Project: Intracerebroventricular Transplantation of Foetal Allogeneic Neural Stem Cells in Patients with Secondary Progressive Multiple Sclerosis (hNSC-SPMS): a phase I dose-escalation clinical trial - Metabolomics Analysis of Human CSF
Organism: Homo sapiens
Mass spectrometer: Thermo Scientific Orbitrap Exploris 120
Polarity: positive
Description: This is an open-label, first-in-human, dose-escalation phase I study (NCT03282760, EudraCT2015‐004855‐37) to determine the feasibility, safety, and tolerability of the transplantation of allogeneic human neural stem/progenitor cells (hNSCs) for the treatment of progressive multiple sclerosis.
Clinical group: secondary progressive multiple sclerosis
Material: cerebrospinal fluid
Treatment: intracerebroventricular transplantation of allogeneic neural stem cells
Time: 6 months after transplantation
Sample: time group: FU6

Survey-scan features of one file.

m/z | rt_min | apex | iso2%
669.1563 | 2.94 | 4.0e5 | 43
635.1301 | 2.94 | 3.4e5 | 23
582.2076 | 2.94 | 2.6e5 | 31
355.2820 | 2.94 | 2.5e5 | -
732.2248 | 2.94 | 2.4e5 | 35
558.1694 | 2.94 | 2.2e5 | -
731.1309 | 2.94 | 2.1e5 | 39
912.1975 | 2.94 | 1.7e5 | 59
429.0887 | 2.94 | 1.4e5 | -
725.1232 | 2.94 | 1.3e5 | -
248.0589 | 2.94 | 1.2e5 | -
782.1889 | 2.94 | 1.1e5 | -
598.1482 | 2.94 | 7.8e4 | -
322.0778 | 2.94 | 6.7e4 | -
603.1035 | 2.94 | 5.2e4 | -
373.0809 | 2.94 | 5.2e4 | -
776.2329 | 2.94 | 4.7e4 | 57
375.0950 | 2.94 | 4.7e4 | -
730.2093 | 2.94 | 4.5e4 | -
406.9526 | 2.94 | 4.5e4 | -
541.1212 | 2.94 | 4.3e4 | -
905.0804 | 2.94 | 4.3e4 | -
121.9663 | 2.94 | 6.2e5 | -
123.9645 | 2.94 | 3.8e5 | -
411.0938 | 2.94 | 2.0e5 | -
145.9792 | 2.94 | 1.1e5 | -
627.1194 | 2.94 | 1.0e5 | 28
556.8603 | 2.94 | 8.6e4 | -
630.1747 | 2.94 | 5.6e4 | -
630.1931 | 2.94 | 5.6e4 | -
116.1435 | 2.94 | 4.0e4 | -
88.1122 | 2.95 | 6.7e4 | -
581.1140 | 2.95 | 6.4e4 | -
457.8229 | 2.95 | 4.5e4 | -
460.3008 | 2.95 | 4.4e4 | -
124.0870 | 2.95 | 4.5e5 | -
103.9555 | 2.95 | 2.7e5 | -
83.0605 | 2.95 | 2.5e5 | -
100.0759 | 2.95 | 5.7e4 | -
147.9774 | 2.95 | 5.2e4 | -
915.1968 | 2.95 | 4.6e4 | -
367.2455 | 2.95 | 4.2e4 | -
708.1701 | 2.96 | 3.2e5 | -
480.1573 | 2.96 | 2.3e5 | 30
795.2063 | 2.96 | 1.8e5 | -
575.1057 | 2.96 | 1.4e5 | 35
105.9537 | 2.96 | 1.3e5 | -
376.3186 | 2.96 | 6.2e4 | -
745.1544 | 2.96 | 4.8e4 | -
147.9837 | 2.96 | 2.7e5 | -
130.1591 | 2.96 | 1.3e5 | -
511.1281 | 2.96 | 6.0e4 | -
438.2876 | 2.96 | 4.6e4 | -
193.0948 | 2.96 | 4.4e4 | -
633.4555 | 2.96 | 4.0e4 | -
247.1666 | 2.97 | 3.1e5 | -
840.1579 | 2.97 | 1.5e5 | 63
799.1624 | 2.97 | 4.2e5 | 52
794.2068 | 2.97 | 2.2e5 | -
845.1131 | 2.97 | 1.6e5 | 59
707.1696 | 2.97 | 5.6e5 | -
619.0985 | 2.97 | 5.0e5 | 31
338.3419 | 2.97 | 4.0e5 | -
614.1430 | 2.97 | 2.9e5 | 36
687.1667 | 2.97 | 1.6e5 | 40
796.2048 | 2.97 | 1.3e5 | -
589.4291 | 2.97 | 9.9e4 | -
597.1167 | 2.97 | 8.5e4 | 29
584.4739 | 2.97 | 8.1e4 | -
124.0870 | 2.98 | 3.9e5 | -
776.1572 | 2.98 | 1.1e5 | -
676.8650 | 2.98 | 5.9e4 | -
101.1075 | 2.98 | 4.3e4 | -
702.2141 | 2.98 | 2.9e5 | 40
228.9557 | 2.98 | 6.9e4 | -
667.1767 | 2.98 | 5.4e4 | -
721.1853 | 2.98 | 4.0e4 | -
429.0887 | 2.99 | 3.3e5 | 15
545.4027 | 2.99 | 1.8e5 | -
540.4476 | 2.99 | 1.2e5 | -
158.0964 | 2.99 | 9.0e4 | -
112.0181 | 2.99 | 8.1e4 | -
357.0493 | 2.99 | 6.7e4 | -
83.0605 | 2.99 | 2.9e5 | -
447.0995 | 2.99 | 2.2e5 | 18
87.0918 | 2.99 | 1.8e5 | -
101.0711 | 2.99 | 9.0e4 | -
100.1123 | 2.99 | 6.5e4 | -
687.1858 | 2.99 | 5.7e4 | -
597.2019 | 2.99 | 4.8e4 | -
725.1229 | 3.00 | 1.9e5 | 49
731.1310 | 3.00 | 1.1e5 | -
732.2249 | 3.00 | 9.2e4 | -
608.8772 | 3.00 | 2.2e5 | -
256.2635 | 3.00 | 1.2e5 | -
777.1549 | 3.00 | 6.6e4 | 26
857.1845 | 3.00 | 4.1e4 | -
501.3765 | 3.01 | 3.9e5 | -
797.1830 | 3.01 | 2.7e5 | 49
496.4211 | 3.01 | 1.5e5 | -
685.1875 | 3.01 | 1.1e5 | -
792.2276 | 3.01 | 1.0e5 | 41
474.9401 | 3.01 | 4.8e4 | -
636.1489 | 3.01 | 4.7e4 | -
724.3627 | 3.01 | 4.5e4 | -
775.1568 | 3.01 | 1.6e5 | -
213.1418 | 3.01 | 5.7e4 | -
110.5218 | 3.01 | 5.4e4 | -
112.1123 | 3.01 | 4.3e4 | -
294.9390 | 3.02 | 5.6e5 | -
619.0986 | 3.02 | 3.1e5 | 32
472.9021 | 3.02 | 2.0e5 | -
174.1277 | 3.02 | 1.4e5 | -
452.3948 | 3.02 | 1.4e5 | -
217.1046 | 3.02 | 6.7e4 | -
723.3608 | 3.02 | 5.9e4 | -
153.1135 | 3.02 | 4.1e4 | -
540.8897 | 3.02 | 2.4e5 | -
614.1428 | 3.02 | 9.3e4 | -
245.2264 | 3.02 | 6.7e4 | -
744.8527 | 3.02 | 6.3e4 | -
408.3685 | 3.02 | 2.1e5 | -
184.9855 | 3.02 | 5.5e4 | -
103.9555 | 3.03 | 2.3e5 | -
170.0964 | 3.03 | 8.8e4 | -
455.3345 | 3.03 | 1.8e5 | -
369.2976 | 3.04 | 6.8e5 | -
89.5068 | 3.04 | 1.4e5 | -
364.3423 | 3.04 | 1.0e5 | -
690.1413 | 3.04 | 4.3e4 | -
85.0762 | 3.04 | 2.4e5 | -
633.4553 | 3.04 | 5.1e4 | -
639.1015 | 3.05 | 1.7e5 | 29
861.0738 | 3.05 | 9.1e4 | 43
325.2714 | 3.05 | 5.7e4 | -
375.0635 | 3.05 | 5.1e4 | -
929.0614 | 3.05 | 4.7e4 | 47
657.1119 | 3.05 | 7.7e5 | 36
523.0976 | 3.05 | 6.2e5 | 22
725.0994 | 3.05 | 4.3e5 | 37
787.6048 | 3.05 | 2.6e5 | 14
579.1061 | 3.05 | 1.7e5 | 34
613.1478 | 3.05 | 1.4e5 | -
563.0747 | 3.05 | 1.1e5 | 34
475.0036 | 3.05 | 1.0e5 | -
546.1139 | 3.05 | 9.2e4 | -
618.1536 | 3.05 | 8.5e4 | -
507.0662 | 3.05 | 7.0e4 | -
567.0611 | 3.05 | 5.5e4 | -
793.0869 | 3.05 | 5.3e4 | -
114.0735 | 3.06 | 6.1e5 | 3
124.0870 | 3.06 | 4.4e5 | -
711.1281 | 3.06 | 4.2e5 | 38
83.0605 | 3.06 | 2.8e5 | -
845.1132 | 3.06 | 2.2e5 | 57
764.1598 | 3.06 | 1.8e5 | 39
589.4293 | 3.06 | 6.8e4 | -
115.0731 | 3.06 | 4.3e4 | -
706.1726 | 3.06 | 1.7e5 | -
840.1579 | 3.06 | 1.7e5 | 57
769.1150 | 3.06 | 8.7e4 | 46
573.1473 | 3.06 | 8.1e4 | 31
729.1227 | 3.06 | 6.7e4 | -
568.1918 | 3.06 | 4.7e4 | -
671.2211 | 3.06 | 4.6e4 | -
799.1625 | 3.07 | 7.9e5 | 53
644.1902 | 3.07 | 7.8e5 | 33
794.2071 | 3.07 | 3.6e5 | 53
745.1544 | 3.07 | 3.2e5 | 49
727.1435 | 3.07 | 9.9e4 | 40
171.1492 | 3.07 | 6.7e4 | -
655.1042 | 3.07 | 4.1e4 | -
778.2118 | 3.07 | 1.2e5 | 55
835.1236 | 3.07 | 1.1e5 | 52
762.1810 | 3.07 | 9.9e4 | 44
545.4029 | 3.07 | 9.3e4 | -
743.1750 | 3.07 | 5.8e4 | 53
540.4473 | 3.07 | 5.1e4 | -
653.1247 | 3.07 | 4.7e4 | -
672.2214 | 3.07 | 4.7e4 | -
783.1674 | 3.08 | 3.3e5 | 55
905.0799 | 3.08 | 5.2e4 | 52
83.0605 | 3.08 | 1.1e5 | -
690.1413 | 3.09 | 4.9e4 | 57
619.0986 | 3.09 | 8.3e5 | 30
614.1431 | 3.09 | 3.4e5 | 30
216.9227 | 3.09 | 2.3e5 | -
98.5122 | 3.09 | 2.2e5 | -
695.0966 | 3.09 | 1.5e5 | 41
501.3765 | 3.09 | 1.4e5 | -
218.9197 | 3.09 | 8.8e4 | -
141.1023 | 3.09 | 6.8e4 | -
228.9557 | 3.09 | 6.2e4 | -
858.2074 | 3.09 | 5.7e4 | -
110.5218 | 3.09 | 4.5e4 | -
294.9390 | 3.10 | 5.7e5 | -
110.0202 | 3.10 | 5.6e5 | -
608.8773 | 3.10 | 2.2e5 | -
352.8976 | 3.10 | 1.1e5 | -
499.9049 | 3.10 | 7.2e4 | -
659.2878 | 3.10 | 4.9e4 | -
624.8477 | 3.10 | 4.3e4 | -
387.1326 | 3.10 | 2.7e5 | 16
472.9021 | 3.10 | 1.9e5 | -
431.9173 | 3.10 | 9.1e4 | -
457.3502 | 3.11 | 1.9e5 | -
369.1219 | 3.11 | 9.6e4 | -
226.1802 | 3.11 | 8.1e5 | -
228.1958 | 3.11 | 5.2e5 | -
503.1218 | 3.11 | 1.9e5 | -
515.1025 | 3.11 | 1.9e5 | 30
209.1536 | 3.11 | 1.6e5 | -
376.3186 | 3.11 | 1.3e5 | -
208.1695 | 3.11 | 1.3e5 | -
250.1777 | 3.11 | 1.1e5 | -
498.1668 | 3.11 | 9.4e4 | -
597.1169 | 3.11 | 9.1e4 | -
198.1852 | 3.11 | 8.7e4 | -
567.1157 | 3.11 | 7.8e4 | -
173.1325 | 3.11 | 7.7e4 | -
522.2044 | 3.11 | 7.5e4 | -
266.1727 | 3.11 | 6.0e4 | -
476.2964 | 3.11 | 4.5e4 | -
431.3844 | 3.11 | 4.3e4 | -
181.0711 | 3.11 | 4.1e4 | -
424.2826 | 3.11 | 3.9e4 | -
845.1134 | 3.12 | 7.5e5 | 58
840.1580 | 3.12 | 3.9e5 | 62
244.1908 | 3.12 | 1.7e5 | -
237.0800 | 3.12 | 1.0e5 | -
191.1430 | 3.12 | 8.3e4 | -
868.1905 | 3.12 | 5.6e4 | -
209.1774 | 3.12 | 5.2e4 | -
677.1769 | 3.12 | 4.6e4 | -
805.1208 | 3.12 | 4.5e4 | -
449.1142 | 3.12 | 4.4e4 | -
108.0684 | 3.12 | 4.1e4 | -
403.2327 | 3.12 | 5.8e5 | -
113.0711 | 3.12 | 4.7e5 | -
124.0871 | 3.12 | 3.6e5 | -
83.0605 | 3.12 | 3.2e5 | -
429.0888 | 3.12 | 2.6e5 | 32
163.0978 | 3.12 | 8.3e4 | -
329.1596 | 3.12 | 8.2e4 | -
179.0927 | 3.12 | 5.7e4 | -
107.0605 | 3.12 | 5.2e4 | -
165.1135 | 3.12 | 5.1e4 | -
166.0975 | 3.12 | 5.0e4 | -
271.2269 | 3.12 | 4.9e4 | -
82.0527 | 3.12 | 4.6e4 | -
80.0495 | 3.13 | 6.0e5 | -
447.0998 | 3.13 | 4.0e5 | 19
469.0814 | 3.13 | 1.2e5 | -
154.9902 | 3.13 | 9.6e4 | -
101.0711 | 3.13 | 7.2e4 | -
537.0692 | 3.13 | 5.7e4 | -
523.3219 | 3.13 | 4.3e4 | -
406.9526 | 3.13 | 4.3e4 | -
87.0918 | 3.13 | 1.5e5 | -
88.0758 | 3.13 | 6.1e4 | -
709.1679 | 3.14 | 2.0e5 | -
369.2976 | 3.14 | 1.8e5 | -
871.3984 | 3.14 | 5.6e4 | -
859.1652 | 3.15 | 2.6e5 | 59
703.2145 | 3.15 | 1.5e5 | -
854.2100 | 3.15 | 8.5e4 | -
784.1872 | 3.15 | 4.5e4 | -
709.1486 | 3.15 | 2.7e5 | 36
557.1525 | 3.15 | 1.2e5 | -
704.1929 | 3.15 | 5.4e4 | -
787.0900 | 3.15 | 4.9e4 | 41
552.1971 | 3.15 | 3.3e5 | -
675.4236 | 3.15 | 1.7e5 | 12
135.0030 | 3.15 | 1.3e5 | -
776.2328 | 3.15 | 1.1e5 | 50
670.4683 | 3.15 | 7.4e4 | -
794.2072 | 3.15 | 6.2e4 | -
83.0605 | 3.16 | 1.7e5 | -
781.1882 | 3.17 | 2.2e5 | 48
182.9851 | 3.17 | 1.3e5 | -
619.1338 | 3.17 | 5.2e4 | -
581.1142 | 3.17 | 4.5e4 | -
763.0837 | 3.17 | 7.6e4 | 53
767.1364 | 3.17 | 4.2e4 | 43
191.1430 | 3.17 | 4.1e4 | -
228.1958 | 3.18 | 5.2e5 | -
614.1431 | 3.18 | 3.5e5 | 38
226.1802 | 3.18 | 3.3e5 | -
244.1907 | 3.18 | 3.0e5 | -
250.1777 | 3.18 | 1.1e5 | -
209.1536 | 3.18 | 7.5e4 | -
266.1727 | 3.18 | 5.2e4 | -
173.1324 | 3.18 | 5.0e4 | -
110.5219 | 3.18 | 4.8e4 | -
208.1696 | 3.18 | 4.7e4 | -
198.1852 | 3.18 | 4.5e4 | -
221.1749 | 3.18 | 4.0e4 | -
597.1168 | 3.18 | 1.2e5 | 34
124.0871 | 3.19 | 3.0e5 | -
83.0605 | 3.19 | 1.5e5 | -
571.1681 | 3.19 | 3.3e5 | 22
474.9401 | 3.19 | 4.5e4 | -
838.8388 | 3.20 | 1.1e5 | -
627.1193 | 3.20 | 7.8e4 | -
422.8822 | 3.20 | 4.4e4 | -
912.1977 | 3.20 | 1.6e5 | -
913.1983 | 3.20 | 1.5e5 | 41
420.8851 | 3.20 | 1.3e5 | -
575.1057 | 3.20 | 1.0e5 | -
649.1456 | 3.20 | 6.8e4 | 50
769.1152 | 3.20 | 4.1e4 | -
141.9587 | 3.20 | 4.0e4 | -
634.8765 | 3.20 | 2.3e5 | -
702.8640 | 3.20 | 2.2e5 | -
917.1530 | 3.20 | 1.6e5 | 56
179.0927 | 3.20 | 6.9e4 | -
744.8524 | 3.20 | 6.1e4 | -
764.1600 | 3.20 | 5.0e4 | 63
676.8647 | 3.21 | 5.6e4 | -
566.8889 | 3.21 | 3.7e5 | -
488.8727 | 3.21 | 9.4e4 | -
596.1692 | 3.21 | 5.3e4 | -
906.8264 | 3.21 | 4.6e4 | -
498.9015 | 3.22 | 6.8e5 | -
540.8897 | 3.22 | 2.4e5 | -
635.0726 | 3.22 | 2.0e5 | 43
770.8515 | 3.22 | 1.3e5 | -
783.1673 | 3.22 | 9.8e4 | -
542.9279 | 3.22 | 4.4e4 | -
597.1168 | 3.22 | 8.9e4 | -
556.8602 | 3.22 | 6.8e4 | -
110.5219 | 3.22 | 5.5e4 | -
692.8352 | 3.22 | 5.0e4 | -
643.1761 | 3.22 | 4.1e4 | -
663.1403 | 3.23 | 9.2e4 | 49
101.0347 | 3.23 | 6.0e4 | -
85.0762 | 3.23 | 7.0e5 | -
83.0605 | 3.23 | 4.6e5 | -
124.0871 | 3.23 | 4.4e5 | -
87.0918 | 3.23 | 2.3e5 | -
128.1184 | 3.23 | 2.1e5 | -
126.1027 | 3.23 | 1.8e5 | -
101.0711 | 3.23 | 1.2e5 | -
111.0919 | 3.23 | 1.1e5 | -
110.0715 | 3.23 | 1.1e5 | -
97.0762 | 3.23 | 1.1e5 | -
112.0871 | 3.23 | 9.3e4 | -
153.1135 | 3.23 | 7.2e4 | -
95.0605 | 3.23 | 6.1e4 | -
99.0919 | 3.23 | 5.8e4 | -
151.0978 | 3.23 | 4.9e4 | -
125.1074 | 3.23 | 4.9e4 | -
131.0816 | 3.23 | 4.4e4 | -
136.0870 | 3.23 | 4.3e4 | -
521.2036 | 3.24 | 1.7e5 | 12
845.1133 | 3.24 | 1.6e5 | 63
840.1578 | 3.24 | 8.9e4 | 67
859.1651 | 3.24 | 1.8e5 | 67
799.1625 | 3.24 | 1.7e5 | -
579.1059 | 3.24 | 7.1e4 | 28
802.1607 | 3.24 | 4.7e4 | -
715.1540 | 3.24 | 4.6e4 | 45
794.2071 | 3.24 | 4.4e4 | -
854.2094 | 3.24 | 4.1e4 | -
797.3797 | 3.24 | 1.1e5 | 31
248.1476 | 3.24 | 7.5e4 | -
709.1483 | 3.24 | 7.4e4 | 31
935.1633 | 3.24 | 7.2e4 | 71
267.2683 | 3.24 | 5.0e4 | -
140.0683 | 3.25 | 1.7e5 | -
261.1309 | 3.25 | 7.1e4 | -
386.2752 | 3.25 | 4.5e4 | -
479.3709 | 3.25 | 9.6e4 | -
381.2977 | 3.25 | 5.5e4 | -
113.0711 | 3.26 | 8.0e5 | -
124.0871 | 3.26 | 5.6e5 | -
630.1747 | 3.26 | 5.5e5 | 30
83.0605 | 3.26 | 4.6e5 | -
657.1127 | 3.26 | 1.8e5 | 33
125.0711 | 3.26 | 7.3e4 | -
703.1174 | 3.26 | 3.2e5 | 36
639.1013 | 3.26 | 1.7e5 | 37
725.0992 | 3.26 | 9.7e4 | 37
567.0613 | 3.26 | 5.6e4 | -
763.0841 | 3.27 | 3.5e5 | 45
783.1674 | 3.27 | 2.7e5 | 57
147.9837 | 3.27 | 1.6e5 | -
655.1043 | 3.27 | 1.1e5 | -
785.0659 | 3.27 | 9.6e4 | 49
717.0791 | 3.27 | 7.3e4 | 51
778.2120 | 3.27 | 6.6e4 | 60
383.2041 | 3.27 | 5.9e4 | -
110.5218 | 3.27 | 4.0e4 | -
664.2861 | 3.28 | 5.7e5 | 30
114.0735 | 3.28 | 1.6e5 | -
931.2048 | 3.28 | 6.8e4 | -
775.1568 | 3.28 | 2.2e5 | 37
702.2140 | 3.29 | 6.2e5 | 38
667.1770 | 3.29 | 1.9e5 | -
488.8726 | 3.29 | 6.9e4 | -
